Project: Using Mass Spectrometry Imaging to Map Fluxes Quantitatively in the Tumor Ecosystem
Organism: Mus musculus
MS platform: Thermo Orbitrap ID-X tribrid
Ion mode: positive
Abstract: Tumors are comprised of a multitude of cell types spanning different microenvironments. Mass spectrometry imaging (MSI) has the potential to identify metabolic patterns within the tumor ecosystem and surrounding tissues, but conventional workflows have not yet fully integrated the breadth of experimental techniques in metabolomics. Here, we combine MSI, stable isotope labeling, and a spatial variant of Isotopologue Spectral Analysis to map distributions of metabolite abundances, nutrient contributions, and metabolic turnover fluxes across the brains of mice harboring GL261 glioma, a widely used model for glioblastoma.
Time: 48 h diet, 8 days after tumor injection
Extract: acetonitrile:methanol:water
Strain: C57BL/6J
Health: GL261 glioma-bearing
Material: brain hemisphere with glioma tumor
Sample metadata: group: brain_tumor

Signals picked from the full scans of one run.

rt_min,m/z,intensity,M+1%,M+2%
12.69,90.055,4.2e3,-,-
12.69,69.033,3.8e3,-,-
12.69,96.044,3.7e3,-,-
12.69,124.076,3.2e3,-,-
12.69,200.128,2.5e3,-,-
12.72,596.809,1.3e4,-,-
12.72,178.975,1.2e4,-,-
12.72,88.076,7.1e3,-,-
12.72,772.773,6.4e3,-,-
12.72,98.060,3.3e3,-,-
12.72,355.954,3.3e3,-,-
12.72,102.055,3.1e3,-,-
12.72,280.993,3.1e3,-,-
12.72,279.959,2.9e3,-,-
12.72,383.217,2.8e3,-,-
12.72,136.076,2.8e3,-,-
12.72,180.044,2.7e3,-,-
12.72,75.055,2.6e3,-,-
12.72,236.149,2.3e3,-,-
12.76,214.091,2.5e4,-,-
12.76,111.092,4.5e3,-,-
12.76,189.123,2.9e3,-,-
12.76,435.930,2.3e3,-,-
12.79,145.986,4.9e3,-,-
12.79,188.070,4.9e3,-,-
12.79,74.060,3.2e3,-,-
12.79,156.102,2.5e3,-,-
12.82,235.966,1.1e4,-,-
12.82,100.076,8.2e3,-,-
12.82,131.118,8.2e3,-,-
12.82,213.093,7.9e3,-,-
12.82,139.018,6.8e3,-,-
12.82,113.107,6.4e3,-,-
12.82,113.071,5.7e3,-,-
12.82,103.956,5.1e3,-,-
12.82,125.071,4.3e3,-,-
12.82,148.060,3.7e3,-,-
12.82,235.913,3.2e3,-,-
12.82,137.046,2.8e3,-,-
12.82,107.060,2.8e3,-,-
12.82,434.855,2.8e3,-,-
12.82,186.112,2.3e3,-,-
12.85,213.098,4.4e4,-,-
12.85,86.060,6.9e3,-,-
12.85,170.118,4.4e3,-,-
12.85,498.822,3.9e3,-,-
12.85,116.143,3.7e3,-,-
12.85,91.054,3.6e3,-,-
12.85,159.113,3.4e3,-,-
12.85,138.066,3.1e3,-,-
12.85,296.917,2.3e3,-,-
12.89,146.980,4.9e4,-,-
12.89,87.044,1.7e4,-,-
12.89,114.091,8.1e3,-,-
12.89,173.081,4.7e3,-,-
12.89,144.066,4.0e3,-,-
12.89,130.967,3.7e3,-,-
12.89,166.086,3.7e3,-,-
12.89,120.081,3.6e3,-,-
12.89,93.045,3.3e3,-,-
12.89,203.183,2.7e3,-,-
12.89,215.094,2.3e3,-,-
12.89,168.069,2.3e3,-,-
12.92,194.085,4.7e4,-,-
12.92,239.139,4.2e4,-,-
12.92,121.966,2.7e4,-,-
12.92,572.863,2.5e4,-,-
12.92,276.930,2.2e4,-,-
12.92,88.112,1.4e4,-,-
12.92,123.964,1.2e4,-,-
12.92,178.975,1.1e4,-,-
12.92,190.107,1.1e4,-,-
12.92,121.086,9.3e3,-,-
12.92,748.827,9.1e3,-,-
12.92,177.975,8.7e3,-,-
12.92,398.875,8.3e3,-,-
12.92,220.932,8.1e3,-,-
12.92,89.060,6.8e3,-,-
12.92,158.154,6.4e3,-,-
12.92,116.002,5.5e3,-,-
12.92,103.956,5.2e3,-,-
12.92,163.133,5.1e3,-,-
12.92,412.873,4.8e3,-,-
12.92,172.116,4.5e3,-,-
12.92,130.050,4.4e3,-,-
12.92,276.196,4.3e3,-,-
12.92,374.910,3.7e3,-,-
12.92,236.909,3.6e3,-,-
12.92,125.107,3.2e3,-,-
12.92,596.821,2.8e3,-,-
12.92,257.149,2.6e3,-,-
12.92,434.846,2.5e3,-,-
12.92,124.039,2.5e3,-,-
12.92,138.055,2.5e3,-,-
12.92,183.101,2.4e3,-,-
12.95,396.899,5.9e4,-,-
12.95,438.855,1.8e4,-,-
12.95,258.920,1.5e4,-,-
12.95,259.966,1.2e4,-,-
12.95,298.912,1.1e4,-,-
12.95,80.049,1.1e4,-,-
12.95,139.123,8.6e3,-,-
12.95,191.091,7.5e3,-,-
12.95,460.837,7.1e3,-,-
12.95,420.857,6.7e3,-,-
12.95,794.755,5.9e3,-,-
12.95,157.029,5.7e3,-,-
12.95,770.809,5.7e3,-,-
12.95,111.055,5.3e3,-,-
12.95,538.815,4.5e3,-,-
12.95,155.070,4.2e3,-,-
12.95,618.790,4.1e3,-,-
12.95,258.891,3.9e3,-,-
12.95,418.872,3.4e3,-,-
12.95,636.801,3.3e3,-,-
12.95,277.972,3.2e3,-,-
12.95,179.061,3.0e3,-,-
12.95,149.023,2.9e3,-,-
12.95,277.180,2.8e3,-,-
12.95,228.196,2.6e3,-,-
12.95,418.870,2.5e3,-,-
12.95,313.176,2.4e3,-,-
12.95,120.065,2.2e3,-,-
12.98,418.881,4.0e4,-,-
12.98,594.845,1.7e4,-,-
12.98,616.827,1.1e4,-,-
12.98,280.902,1.1e4,-,-
12.98,500.830,6.0e3,-,-
12.98,478.848,4.9e3,-,-
12.98,658.783,4.3e3,-,-
12.98,84.044,4.0e3,-,-
12.98,118.065,3.7e3,-,-
12.98,456.837,3.1e3,-,-
12.98,262.144,2.8e3,-,-
13.02,440.863,3.9e4,-,-
13.02,638.809,1.0e4,-,-
13.02,320.895,7.7e3,-,-
13.02,540.822,7.0e3,-,-
13.02,302.884,6.0e3,-,-
13.02,111.092,5.4e3,-,-
13.02,111.080,2.5e3,-,-
13.05,462.845,3.5e4,-,-
13.05,484.827,2.2e4,-,-
13.05,682.773,1.2e4,-,-
13.05,660.791,1.0e4,-,-
13.05,131.118,7.4e3,-,-
13.05,590.791,7.3e3,-,-
13.05,286.875,6.3e3,-,-
13.05,324.866,6.1e3,-,-
13.05,116.071,6.0e3,-,-
13.05,546.827,6.0e3,-,-
13.05,562.804,5.4e3,-,-
13.05,342.876,4.9e3,-,-
13.05,86.096,4.6e3,-,-
13.05,113.107,4.3e3,-,-
13.05,109.076,3.6e3,-,-
13.05,382.869,3.5e3,-,-
13.05,364.858,3.3e3,-,-
13.05,280.873,3.1e3,-,-
13.05,158.081,2.8e3,-,-
13.05,99.066,2.7e3,-,-
13.05,244.921,2.7e3,-,-
13.08,568.809,6.7e3,-,-
13.08,105.055,5.4e3,-,-
13.08,132.102,5.3e3,-,-
13.08,113.071,3.9e3,-,-
13.08,69.033,3.7e3,-,-
13.08,758.755,3.2e3,-,-
13.12,706.793,7.0e3,-,-
13.12,202.921,5.1e3,-,-
13.12,193.095,4.6e3,-,-
13.12,111.055,3.2e3,-,-
13.12,96.044,2.6e3,-,-
13.12,162.929,2.5e3,-,-
13.15,220.932,3.5e4,-,-
13.15,234.073,6.8e3,-,-
13.15,728.775,3.7e3,-,-
13.15,326.867,3.3e3,-,-
13.18,203.085,7.6e3,-,-
13.18,131.118,5.5e3,-,-
13.18,104.037,4.8e3,-,-
13.18,213.070,4.5e3,-,-
13.18,86.060,4.4e3,-,-
13.18,235.080,4.3e3,-,-
13.18,446.835,4.2e3,-,-
13.18,432.864,4.1e3,-,-
13.18,99.055,4.0e3,-,-
13.18,534.827,3.6e3,-,-
13.18,100.112,3.5e3,-,-
13.18,236.073,2.8e3,-,-
13.21,234.913,3.0e4,-,-
13.21,274.903,2.7e4,-,-
13.21,144.927,1.2e4,-,-
13.21,348.881,7.1e3,-,-
13.21,103.075,5.5e3,-,-
13.21,214.076,5.0e3,-,-
13.21,193.095,4.9e3,-,-
13.21,618.808,4.4e3,-,-
13.21,499.828,4.2e3,-,-
13.21,147.113,3.9e3,-,-
13.21,282.909,3.7e3,-,-
13.21,844.775,3.6e3,-,-
13.21,583.810,3.4e3,-,-
13.21,393.864,3.3e3,-,-
13.21,410.856,3.2e3,-,-
13.21,612.837,2.8e3,-,-
13.21,221.938,2.5e3,-,-
13.24,242.913,2.1e4,-,-
13.24,202.921,9.9e3,-,-
13.24,519.838,7.6e3,-,-
13.24,822.794,7.2e3,-,-
13.24,592.804,7.0e3,-,-
13.24,800.812,7.0e3,-,-
13.24,435.855,6.8e3,-,-
13.24,645.812,5.9e3,-,-
13.24,541.820,5.5e3,-,-
13.24,656.801,5.3e3,-,-
13.24,623.829,4.9e3,-,-
13.24,424.854,4.5e3,-,-
13.24,696.820,4.4e3,-,-
13.24,749.803,4.2e3,-,-
13.24,104.008,3.6e3,-,-
13.24,713.781,3.2e3,-,-
13.24,539.847,3.0e3,-,-
13.24,96.957,2.8e3,-,-
13.24,671.793,2.4e3,-,-
13.24,640.788,2.3e3,-,-
13.27,318.900,5.7e4,-,-
13.27,570.847,4.2e4,-,-
13.27,592.829,4.1e4,8,-
13.27,486.839,4.0e4,-,-
13.27,552.811,3.2e4,-,-
13.27,614.811,2.9e4,7,-
13.27,392.845,2.5e4,-,-
13.27,698.794,1.9e4,-,-
13.27,632.848,1.7e4,-,-
13.27,252.928,1.6e4,-,-
13.27,358.893,1.3e4,-,-
13.27,548.865,1.2e4,-,-
13.27,464.883,8.9e3,-,-
13.27,782.775,8.3e3,-,-
13.27,634.820,8.2e3,-,-
13.27,684.811,8.0e3,-,-
13.27,561.829,7.5e3,-,-
13.27,128.947,7.3e3,-,-
13.27,526.883,7.1e3,-,-
13.27,665.821,6.7e3,-,-
13.27,242.912,6.5e3,-,-
13.27,296.918,6.1e3,-,-
13.27,308.886,5.2e3,-,-
13.27,162.929,5.1e3,-,-
13.27,884.794,5.0e3,-,-
13.27,68.727,4.9e3,-,-
13.27,720.775,4.3e3,-,-
13.27,658.775,4.1e3,-,-
13.27,128.965,4.0e3,-,-
13.27,685.830,3.9e3,-,-
13.27,694.848,3.7e3,-,-
13.27,128.940,3.6e3,-,-
13.27,128.961,3.4e3,-,-
13.27,582.791,3.1e3,-,-
13.27,600.828,2.9e3,-,-
13.27,425.860,2.7e3,-,-
13.27,128.967,2.6e3,-,-
13.27,180.964,2.6e3,-,-
13.27,266.903,2.4e3,-,-
13.27,607.819,2.4e3,-,-
13.27,578.846,2.3e3,-,-
13.30,508.847,5.1e4,6,-
13.30,486.865,3.5e4,9,-
13.30,654.830,2.7e4,11,-
13.30,676.812,2.5e4,-,-
13.30,538.828,1.3e4,-,-
13.30,636.793,1.1e4,-,-
13.30,622.811,8.9e3,-,-
13.30,581.838,7.7e3,-,-
13.30,268.893,7.7e3,-,-
13.30,550.838,7.5e3,-,-
13.30,314.903,7.4e3,-,-
13.30,718.803,6.5e3,-,-
13.30,304.891,5.7e3,-,-
13.30,125.071,4.7e3,-,-
13.30,666.774,4.6e3,-,-
13.30,687.802,4.3e3,-,-
13.30,324.878,4.2e3,-,-
13.30,374.857,4.2e3,-,-
13.30,277.089,3.9e3,-,-
13.30,359.888,3.6e3,-,-
13.30,466.842,3.4e3,-,-
13.30,318.894,2.7e3,-,-
13.30,354.895,2.6e3,-,-
13.30,85.220,2.4e3,-,-
13.33,326.873,4.7e4,-,-
13.33,530.829,3.7e4,-,-
13.33,370.863,2.2e4,-,-
13.33,454.846,1.7e4,-,-
13.33,173.478,1.3e4,-,-
13.33,716.830,1.2e4,-,-
13.33,234.910,1.1e4,-,-
13.33,738.812,1.0e4,-,-
13.33,274.900,9.9e3,-,-
13.33,516.846,8.3e3,-,-
13.33,644.792,8.2e3,-,-
13.33,760.794,7.5e3,-,-
13.33,707.811,6.9e3,-,-
13.33,432.838,6.4e3,-,-
13.33,603.820,5.9e3,-,-
13.33,319.895,5.0e3,-,-
13.33,123.080,4.5e3,-,-
13.33,660.802,4.5e3,-,-
13.33,95.060,4.4e3,-,-
13.33,780.803,4.0e3,-,-
13.33,790.775,3.9e3,-,-
13.33,729.793,3.7e3,-,-
13.33,364.871,2.9e3,-,-
13.36,234.077,5.7e4,-,-
13.36,213.073,5.5e4,-,-
13.36,202.925,2.5e4,-,-
13.36,128.949,2.1e4,-,-
13.36,476.828,1.4e4,-,-
13.36,261.121,9.4e3,-,-
13.36,280.914,9.2e3,-,-
13.36,560.810,8.2e3,-,-
13.36,72.081,7.6e3,-,-
13.36,302.896,5.6e3,-,-
13.36,224.906,5.6e3,-,-
13.36,299.110,4.5e3,-,-
13.36,143.068,4.5e3,-,-
13.36,171.149,4.2e3,-,-
13.36,105.045,4.1e3,-,-
13.36,804.757,3.4e3,-,-
13.36,466.855,3.1e3,-,-
13.36,222.939,2.9e3,-,-
13.39,184.919,1.5e4,-,-
13.39,80.049,7.2e3,-,-
13.39,100.076,6.6e3,-,-
13.39,113.107,6.0e3,-,-
13.39,83.060,4.3e3,-,-
13.39,203.955,3.8e3,-,-
13.39,110.071,3.1e3,-,-
13.39,152.071,2.7e3,-,-
13.42,257.948,3.9e3,-,-
13.42,111.092,3.3e3,-,-
13.42,114.055,3.3e3,-,-
13.46,356.856,4.8e4,-,-
13.46,184.920,4.6e4,-,-
13.46,396.849,2.6e4,-,-
13.46,146.925,1.9e4,-,-
13.46,462.820,1.6e4,-,-
13.46,342.847,1.3e4,-,-
13.46,78.955,1.2e4,-,-
13.46,121.086,9.4e3,-,-
13.46,440.838,8.3e3,-,-
13.46,114.091,7.3e3,-,-
13.46,299.959,7.1e3,-,-
13.46,524.821,7.0e3,-,-
13.46,418.857,6.7e3,-,-
13.46,224.912,6.7e3,-,-
13.46,86.909,6.5e3,-,-
13.46,89.060,5.7e3,-,-
13.46,252.890,5.7e3,-,-
13.46,334.874,5.4e3,-,-
13.46,88.076,5.0e3,-,-
13.46,186.918,4.8e3,-,-
13.46,292.882,4.7e3,-,-
13.46,502.813,3.9e3,-,-
13.46,281.948,3.7e3,-,-
13.46,586.821,3.5e3,-,-
13.46,670.804,2.7e3,-,-
13.46,84.044,2.7e3,-,-
13.49,306.858,4.0e4,-,-
13.49,280.873,3.8e4,-,-
13.49,258.891,3.5e4,-,-
13.49,372.830,2.5e4,-,-
13.49,302.855,2.4e4,-,-
13.49,144.980,2.2e4,-,-
13.49,84.911,1.9e4,-,-
13.49,95.060,5.0e3,-,-
13.49,112.051,4.5e3,-,-
13.49,125.071,4.3e3,-,-
13.49,144.065,3.3e3,-,-
13.49,130.966,3.1e3,-,-
13.49,74.060,2.5e3,-,-
13.52,266.866,5.1e4,-,-
13.52,74.096,4.2e4,10,-
13.52,236.909,3.9e4,-,-
13.52,200.894,2.9e4,-,-
13.52,296.847,2.8e4,-,-
13.52,322.832,2.6e4,-,-
13.52,388.804,1.7e4,-,-
13.52,318.829,1.5e4,-,-
13.52,250.047,7.2e3,-,-
13.52,84.910,6.5e3,-,-
13.52,236.905,5.8e3,-,-
13.52,251.054,4.4e3,-,-
13.52,116.143,4.0e3,-,-
13.52,146.165,3.0e3,-,-
13.52,147.984,2.5e3,-,-
13.55,162.899,5.7e4,-,-
13.55,282.840,5.0e4,-,-
